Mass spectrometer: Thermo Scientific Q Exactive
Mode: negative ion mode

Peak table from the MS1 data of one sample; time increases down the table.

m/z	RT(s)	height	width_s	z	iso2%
510.860	834	4.5e5	15	-	-
512.822	834	4.4e5	24	-	-
684.831	834	4.2e5	12	-	-
197.895	834	3.6e5	34	1	-
178.884	834	2.6e5	27	-	-
608.837	834	2.4e5	19	-	-
294.872	834	2.1e5	12	-	-
588.857	834	1.7e5	7	-	-
78.936	836	8.4e5	15	-	-
194.858	836	7.7e5	14	-	-
195.036	836	5.2e5	12	-	-
481.977	836	4.5e5	12	-	-
176.861	836	3.3e5	14	-	-
414.846	836	2.3e5	17	-	-
177.013	836	2.3e5	12	-	-
292.763	836	2.1e5	15	-	-
782.808	836	2.0e5	10	-	-
232.902	836	1.6e5	18	-	-
300.458	836	1.5e5	10	-	-
293.088	836	1.4e5	10	-	-
706.812	836	1.4e5	10	-	-
281.480	838	2.3e5	10	2	-
175.946	838	1.8e5	29	-	-
96.998	838	1.7e5	18	-	-
320.461	839	3.5e5	10	2	-
521.983	841	8.2e5	12	1	-
301.483	841	4.8e5	12	2	-
442.017	841	4.7e5	26	1	-
271.473	841	2.7e5	17	2	-
78.937	843	4.3e5	19	-	-
106.041	845	4.3e5	31	-	-
387.117	845	4.1e5	12	-	-
271.022	845	3.3e5	12	-	-
76.970	845	1.9e5	12	-	-
308.978	845	1.4e5	12	-	-
192.991	845	1.2e5	11	-	-
529.002	845	1.2e5	12	-	-
431.026	846	2.3e5	14	-	-
393.070	846	1.9e5	12	-	-
154.027	846	1.4e5	10	-	-
237.988	848	2.8e5	12	-	-
521.006	848	1.7e5	10	-	-
346.986	853	1.5e5	21	-	-
96.940	855	9.4e5	5	-	-
78.937	855	1.8e5	37	-	-
217.119	856	1.9e5	12	-	-
76.970	859	2.5e5	12	-	-
274.141	860	1.8e5	20	-	-
106.041	862	8.4e5	34	1	-
378.012	862	4.9e5	20	-	-
475.989	862	2.1e5	22	-	-
132.057	862	1.2e5	8	-	-
96.939	864	7.8e5	20	-	-
244.059	865	8.3e5	24	1	-
182.058	865	5.2e5	22	-	-
122.985	869	3.1e5	22	-	-
97.000	870	7.0e5	15	-	-
563.183	870	2.9e5	12	1	-
503.162	872	1.9e5	10	-	-
231.135	880	1.8e5	10	-	-
76.970	882	3.2e5	24	-	-
337.001	882	2.8e5	24	1	43
156.005	882	1.7e5	162	-	-
95.980	884	3.5e5	51	-	-
73.029	892	7.8e5	165	-	-
76.970	902	3.2e5	77	-	-
100.986	902	1.7e5	102	-	-
161.108	902	1.4e5	102	-	-
181.947	902	1.4e5	81	-	-
336.887	902	1.6e5	68	-	-
106.041	903	9.0e5	14	1	-
176.984	903	1.3e5	96	-	-
95.980	909	3.5e5	78	-	-
96.939	910	4.1e5	3	-	-
434.864	910	1.3e5	56	-	-
97.000	911	4.3e5	4	-	-
96.939	913	4.1e5	8	-	-
97.001	913	1.6e5	7	-	-
194.906	915	3.9e5	68	-	-
156.998	915	2.4e5	142	-	-
665.214	916	1.6e5	8	1	-
274.872	917	1.9e5	57	-	-
123.989	917	1.4e5	142	-	-
96.939	920	3.9e5	1	-	-
97.000	921	3.8e5	3	-	-
97.001	923	3.6e5	1	-	-
96.939	923	4.0e5	6	-	-
101.061	925	5.1e5	181	-	-
314.880	925	1.7e5	105	-	-
97.000	925	3.8e5	6	-	-
97.000	927	3.1e5	6	-	-
96.939	928	3.6e5	2	-	-
252.924	929	1.2e5	75	-	-
356.103	930	1.6e5	31	-	-
96.939	937	4.0e5	5	-	-
222.134	939	3.9e5	30	-	-
97.001	940	4.1e5	4	-	-
98.974	942	3.5e5	2	-	-
96.939	942	4.1e5	3	-	-
96.939	945	4.8e5	7	-	-
97.000	947	4.4e5	5	-	-
98.974	947	4.0e5	5	-	-
72.009	947	2.4e5	10	-	-
98.974	949	4.2e5	2	-	-
96.938	951	4.7e5	5	-	-
114.936	951	3.0e5	149	-	-
97.000	952	5.2e5	5	-	-
98.974	952	4.3e5	3	-	-
159.015	952	2.3e5	138	-	-
194.937	953	1.8e5	36	-	-
197.895	953	2.1e5	21	-	-
98.974	953	4.5e5	1	-	-
352.890	954	1.8e5	46	-	-
178.884	955	1.3e5	20	-	-
236.902	956	1.7e5	112	-	-
390.900	958	3.3e5	35	-	-
87.045	958	2.8e5	18	-	-
98.974	959	4.6e5	5	-	-
72.009	960	2.5e5	11	-	-
96.939	960	5.6e5	6	-	-
97.000	960	5.2e5	2	-	-
512.822	964	1.4e5	34	-	-
334.879	964	3.3e5	42	-	-
96.940	965	4.3e5	2	-	-
72.009	968	2.2e5	18	-	-
98.974	969	5.0e5	13	-	-
96.938	969	3.7e5	3	-	-
76.970	970	2.4e5	10	-	-
96.999	970	3.1e5	2	-	-
96.939	970	5.3e5	9	-	-
96.999	973	2.5e5	2	-	-
92.975	974	8.1e5	57	-	-
97.000	974	5.4e5	11	-	-
98.025	974	3.2e5	96	-	-
135.045	974	3.0e5	22	-	-
107.036	974	2.0e5	11	-	-
72.993	974	2.0e5	29	-	-
148.063	974	1.7e5	11	-	-
100.004	974	3.0e5	107	-	-
94.972	974	2.7e5	47	-	-
97.000	975	4.9e5	2	-	-
122.033	976	2.2e5	551	-	-
171.103	976	2.2e5	16	-	-
254.913	976	7.3e5	131	-	-
101.024	976	7.0e5	202	-	-
87.009	976	5.8e5	144	1	-
129.056	976	4.7e5	303	1	-
143.071	976	2.2e5	238	-	-
157.087	976	1.7e5	350	-	-
103.040	977	4.3e5	17	-	-
134.895	978	2.1e5	16	-	-
98.967	978	1.2e5	28	-	-
96.938	979	4.6e5	4	-	-
97.000	981	4.5e5	2	-	-
128.035	983	2.5e5	16	-	-
98.974	983	3.4e5	2	-	-
96.938	984	3.1e5	1	-	-
156.926	984	1.4e5	3	-	-
76.970	984	2.6e5	25	-	-
146.966	984	1.2e5	4	-	-
96.939	985	4.1e5	4	-	-
156.929	987	4.1e5	2	-	-
96.940	987	3.5e5	2	-	-
157.055	987	4.4e5	2	-	-
100.004	988	2.2e5	3	-	-
138.020	988	2.4e5	12	-	-
139.976	988	1.5e5	10	-	-
156.927	989	8.2e5	5	-	-
160.949	989	5.8e5	11	-	-
272.837	989	1.3e5	8	-	-
157.056	989	4.3e5	2	-	-
196.926	989	4.3e5	9	-	-
195.950	989	1.2e5	9	-	-
330.879	989	5.3e5	9	-	-
298.861	989	1.4e5	7	-	-
72.009	990	2.6e5	20	-	-
194.937	990	1.7e5	8	-	-
192.957	990	8.7e5	9	-	-
116.960	990	3.3e5	11	-	-
296.882	990	3.2e5	7	-	-
230.913	990	2.9e5	7	-	-
116.978	990	1.9e5	10	-	-
134.926	990	1.6e5	9	-	-
310.880	990	1.3e5	7	-	-
252.892	990	5.1e5	7	-	-
196.944	990	4.0e5	10	-	-
299.002	990	1.3e5	9	-	-
236.861	991	9.2e5	7	-	-
256.947	991	8.6e5	8	1	-
141.070	991	4.2e5	2	-	-
140.962	991	2.8e5	2	-	-
390.900	991	1.7e5	7	-	-
334.838	991	1.5e5	7	-	-
132.946	991	5.1e5	12	-	-
256.966	991	4.0e5	9	-	-
101.061	991	3.8e5	10	-	-
290.934	991	3.0e5	7	-	-
238.859	991	1.8e5	7	-	-
288.869	991	1.3e5	7	-	-
296.901	991	1.9e5	8	-	-
106.041	992	9.3e5	3	-	-
96.939	992	2.8e5	5	-	-
143.970	992	2.0e5	10	-	-
82.030	992	1.6e5	115	-	-
134.943	992	1.5e5	10	-	-
216.994	992	1.3e5	10	-	-
97.001	992	2.9e5	4	-	-
392.880	992	1.6e5	7	-	-
294.921	992	1.6e5	8	-	-
354.924	992	1.5e5	9	-	-
294.903	992	9.4e5	7	-	-
142.975	992	8.0e5	13	-	-
212.957	992	7.1e5	8	-	-
258.945	992	1.3e5	8	-	-
310.934	993	4.8e5	11	-	-
318.864	993	3.6e5	6	-	-
334.895	993	2.7e5	6	-	-
272.895	993	2.2e5	5	-	-
276.853	993	1.7e5	5	-	-
222.885	993	1.6e5	5	-	-
194.908	993	1.5e5	5	-	-
256.863	993	1.3e5	5	-	-
320.843	993	1.3e5	4	-	-
380.864	993	1.3e5	4	-	-
157.986	993	1.2e5	10	-	-
238.916	993	2.1e5	7	-	-
316.903	993	1.4e5	6	-	-
282.887	994	1.7e5	5	-	-
216.928	994	7.7e5	8	-	-
280.908	994	3.5e5	6	-	-
97.000	994	2.7e5	5	-	-
378.885	994	2.1e5	7	-	-
400.867	994	1.8e5	6	-	-
338.866	994	1.4e5	4	-	-
378.903	994	1.2e5	4	-	-
144.975	994	5.3e5	3	-	-
376.906	994	5.1e5	6	-	-
115.076	994	3.8e5	16	-	-
214.939	994	2.9e5	6	-	-
314.905	995	9.1e5	7	-	-
302.890	995	6.0e5	5	-	-
260.879	995	2.8e5	5	-	-
374.926	995	2.8e5	6	-	-
412.882	995	2.0e5	5	-	-
436.927	995	1.5e5	8	-	-
156.927	995	9.0e5	4	-	-
178.934	995	5.0e5	6	-	-
180.952	995	3.4e5	7	-	-
274.960	995	2.5e5	7	-	-
129.092	995	2.2e5	25	-	-
151.061	995	1.4e5	159	-	-
460.888	995	1.3e5	5	-	-
204.913	995	8.3e5	5	-	-
240.890	995	1.5e5	5	-	-
364.890	995	1.3e5	4	-	-
396.908	995	4.6e5	7	-	-
222.942	995	1.7e5	6	-	-
240.973	996	9.3e5	9	-	-
318.921	996	8.0e5	6	-	-
144.975	996	5.4e5	8	-	-
392.937	996	3.6e5	8	-	-
458.909	996	3.4e5	6	-	-
244.905	996	3.1e5	6	-	-
188.939	996	3.1e5	6	-	-
134.973	996	1.9e5	6	-	-
338.950	996	1.7e5	7	-	-
158.939	996	1.7e5	3	-	-
118.951	996	1.6e5	7	-	-
416.898	996	1.4e5	5	-	-
162.960	996	5.6e5	7	-	-
264.934	996	3.1e5	6	-	-
418.890	996	1.9e5	3	-	-
156.930	996	1.6e5	1	-	-
342.882	996	1.5e5	5	-	-
154.947	996	1.3e5	2	-	-
232.979	996	1.2e5	3	-	-
172.958	996	3.6e5	6	-	-
256.921	996	3.0e5	6	-	-
322.892	996	1.8e5	5	-	-
224.916	996	1.3e5	6	-	-
286.916	997	8.0e5	6	-	-
100.986	997	7.3e5	8	-	-
142.012	997	4.1e5	4	-	-
101.981	997	3.9e5	3	-	-
384.893	997	3.7e5	6	-	-
362.911	997	3.4e5	6	-	-
179.976	997	2.4e5	13	-	-
96.939	997	2.3e5	10	-	-
198.965	997	1.2e5	2	-	-
145.971	997	1.2e5	3	-	-
400.924	997	4.4e5	6	-	-
198.981	997	2.6e5	7	-	-
444.914	997	2.4e5	6	-	-
326.909	997	2.3e5	5	-	-
91.030	997	1.7e5	3	-	-
404.896	997	1.3e5	5	-	-
370.898	997	1.3e5	5	-	-
205.974	997	1.2e5	5	-	-
240.947	997	3.3e5	10	-	-
482.927	997	2.8e5	7	-	-
420.953	997	2.1e5	7	-	-
97.001	997	1.6e5	9	-	-
83.025	998	7.6e5	2	-	-
157.055	998	6.2e5	3	-	-
264.953	998	4.5e5	8	-	-
224.978	998	1.3e5	3	-	-
136.052	998	1.3e5	2	-	-
338.968	998	3.3e5	8	-	-
228.932	998	2.8e5	5	-	-
540.912	998	2.5e5	9	-	-
281.107	998	1.6e5	7	-	-
240.992	998	9.1e5	25	1	-
368.919	998	6.3e5	7	-	-
450.922	998	4.5e5	8	-	-
320.913	998	3.4e5	6	-	-
346.937	998	3.3e5	6	-	-
466.896	998	3.0e5	6	-	-
478.911	998	2.5e5	5	-	-
474.940	998	2.4e5	4	-	-
564.931	998	2.2e5	5	-	-
548.899	998	1.8e5	3	-	-
306.919	998	1.8e5	4	-	-
248.960	998	1.6e5	6	-	-
518.930	998	1.5e5	4	-	-
460.964	998	1.5e5	6	-	-
474.883	998	1.5e5	7	-	-
534.904	998	1.4e5	6	-	-
148.062	998	1.3e5	4	-	-
300.929	998	1.2e5	9	-	-
270.942	999	8.1e5	9	-	-
458.966	999	7.9e5	10	-	-
162.940	999	7.6e5	3	-	-
92.975	999	5.1e5	22	-	-
356.963	999	1.5e5	4	-	-
101.011	999	1.4e5	3	-	-
500.894	999	1.4e5	6	-	-
408.912	999	1.3e5	4	-	-
428.940	999	2.8e5	5	-	-
378.961	999	2.6e5	6	-	-
118.041	999	1.4e5	4	-	-
556.886	999	1.2e5	2	-	-
280.984	999	5.8e5	7	-	-
358.953	999	5.6e5	9	-	-
510.943	999	3.6e5	8	-	-
283.029	999	2.9e5	13	-	-
712.905	999	1.7e5	2	-	-
200.023	999	1.3e5	4	-	-
154.062	999	7.0e5	10	-	-
402.916	999	3.4e5	7	-	-
196.994	999	2.2e5	6	-	-
322.976	999	1.9e5	4	-	-
181.088	999	1.5e5	4	-	-
156.928	1000	5.4e5	13	-	-
126.905	1000	3.3e5	22	-	-
526.917	1000	2.2e5	6	-	-
92.025	1000	1.9e5	5	-	-
560.915	1000	1.7e5	2	-	-
150.002	1000	1.7e5	9	-	-
148.062	1000	1.5e5	2	-	-
136.991	1000	1.4e5	3	-	-
232.965	1000	1.3e5	3	-	-
524.938	1000	6.9e5	10	-	-
118.970	1000	5.2e5	15	-	-
258.986	1000	5.1e5	15	-	-
388.922	1000	1.5e5	2	-	-
96.940	1000	1.4e5	2	-	-
180.977	1000	1.4e5	6	-	-
353.949	1000	1.4e5	1	-	-
156.001	1000	4.3e5	169	-	-
428.959	1000	2.0e5	7	-	-
287.977	1000	1.6e5	2	-	-
502.956	1001	2.0e5	8	-	-
622.915	1001	2.6e5	6	-	-
540.969	1001	2.5e5	6	-	-
630.903	1001	2.1e5	5	-	-
569.987	1001	1.5e5	4	-	-
151.061	1001	1.5e5	3	-	-
512.922	1001	1.4e5	1	-	-
452.902	1001	1.3e5	6	-	-
772.925	1001	1.2e5	6	-	-
166.983	1001	7.6e5	8	-	-
304.939	1001	4.4e5	15	-	-
100.004	1001	3.5e5	14	-	-
345.962	1001	3.2e5	9	-	-
509.967	1001	2.9e5	4	-	-
346.955	1001	2.8e5	7	-	-
484.919	1001	2.7e5	7	-	-
330.963	1001	2.1e5	4	-	-
608.920	1001	1.9e5	2	-	-
156.005	1001	1.7e5	7	-	-
82.003	1002	4.7e5	3	-	-
365.031	1002	1.4e5	9	-	-
594.924	1002	1.4e5	3	-	-
794.908	1002	1.4e5	4	-	-
666.962	1002	1.3e5	8	-	-
329.979	1002	1.2e5	6	-	-
486.982	1002	5.0e5	25	-	-
109.041	1002	3.1e5	2	-	-
690.923	1002	2.0e5	6	-	-
420.971	1002	1.7e5	3	-	-
